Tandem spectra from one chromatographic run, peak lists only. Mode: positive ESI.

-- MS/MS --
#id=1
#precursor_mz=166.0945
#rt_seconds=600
m/e,intensity (%)
83.058,1
84.043,2
84.061,2
97.075,2
107.061,2
108.069,2
120.889,2
123.091,1
124.087,88
125.076,12
125.168,1
137.082,2
147.086,1
149.089,2
150.066,2
152.064,1
166.097,100

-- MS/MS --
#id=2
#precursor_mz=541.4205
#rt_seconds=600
m/e,intensity (%)
139.064,12
256.261,14
266.280,19
273.153,17
273.181,19
283.260,13
284.293,20
285.298,15
287.195,41
288.199,13
311.293,13
522.528,51
523.520,28
538.248,13
538.359,12
539.254,31
539.441,28
541.422,100

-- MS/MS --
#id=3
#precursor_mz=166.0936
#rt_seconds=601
m/e,intensity (%)
81.047,1
83.904,1
84.045,1
93.053,2
123.095,2
124.087,59
125.084,6
126.087,1
138.096,1
148.087,1
149.083,3
166.097,100

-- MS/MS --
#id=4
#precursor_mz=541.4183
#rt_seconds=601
m/e,intensity (%)
81.068,14
101.071,12
223.094,17
248.200,11
256.266,52
257.225,11
266.285,37
273.177,47
280.959,11
284.295,64
285.302,11
287.198,65
288.199,18
299.198,12
351.028,11
522.517,100
523.535,15
539.286,29

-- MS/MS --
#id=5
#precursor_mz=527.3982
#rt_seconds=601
m/e,intensity (%)
181.085,33
183.054,26
190.018,19
195.975,21
197.078,31
221.188,23
226.951,28
273.182,100
273.296,20
274.185,19
337.197,19
368.943,25
406.299,21
435.194,21
458.375,25
485.334,19
524.332,34
524.396,23

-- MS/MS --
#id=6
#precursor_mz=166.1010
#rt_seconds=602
m/e,intensity (%)
83.058,4
84.032,1
84.046,2
107.059,4
122.083,1
123.088,2
124.086,67
125.084,8
125.107,1
126.012,1
138.110,1
138.133,1
139.086,1
148.087,5
150.073,1
151.008,1
162.101,2
166.097,100

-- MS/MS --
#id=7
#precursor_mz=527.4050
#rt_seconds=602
m/e,intensity (%)
101.073,8
130.105,3
180.009,4
229.025,3
240.958,3
246.202,3
273.182,26
274.183,8
324.881,3
389.006,3
436.938,5
509.389,4
524.322,4
524.494,4
525.268,4
525.317,6
525.427,3
527.405,100

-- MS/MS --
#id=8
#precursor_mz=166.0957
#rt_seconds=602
m/e,intensity (%)
83.072,1
84.043,2
85.039,2
103.063,1
107.059,1
124.050,1
124.086,90
125.029,1
125.074,5
125.086,9
126.091,2
148.085,11
149.074,2
150.074,2
151.010,3
166.098,100

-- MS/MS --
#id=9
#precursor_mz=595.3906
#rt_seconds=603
m/e,intensity (%)
205.102,9
226.898,12
226.957,16
273.180,16
295.128,10
341.156,9
436.950,13
504.927,12
527.406,100
528.303,10
528.369,12
528.409,33
529.411,19
538.524,11
592.481,14
593.294,14
593.489,11
595.395,50

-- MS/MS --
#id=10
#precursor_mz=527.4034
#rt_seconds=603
m/e,intensity (%)
158.932,3
226.954,7
239.096,4
259.173,3
271.083,3
273.177,19
274.188,8
308.001,3
367.340,3
373.103,3
395.266,3
436.949,3
457.373,3
524.326,7
524.828,4
525.305,3
525.443,4
527.406,100

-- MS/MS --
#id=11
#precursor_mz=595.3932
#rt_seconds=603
m/e,intensity (%)
226.078,6
263.937,5
264.250,6
273.178,15
325.202,6
327.942,5
421.215,6
436.942,6
458.993,8
504.932,11
527.328,10
527.408,100
528.404,22
530.257,6
538.533,9
580.536,6
593.363,16
595.390,28

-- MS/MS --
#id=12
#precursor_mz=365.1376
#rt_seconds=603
m/e,intensity (%)
90.975,22
101.070,14
132.986,5
138.063,6
158.962,13
191.073,6
212.103,5
226.956,20
263.130,5
278.177,6
305.209,5
317.209,6
318.279,6
319.155,5
363.194,5
363.227,8
363.263,9
365.134,100

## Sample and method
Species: Homo sapiens
MS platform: impact
Preparation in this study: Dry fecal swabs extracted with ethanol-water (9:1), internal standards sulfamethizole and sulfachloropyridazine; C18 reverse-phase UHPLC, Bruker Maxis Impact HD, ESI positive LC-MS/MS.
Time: day 24
Material: feces
Method: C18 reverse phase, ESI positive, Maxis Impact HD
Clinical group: healthy
Extract: ethanol-water (9:1)
Title: Malawi Legume Study
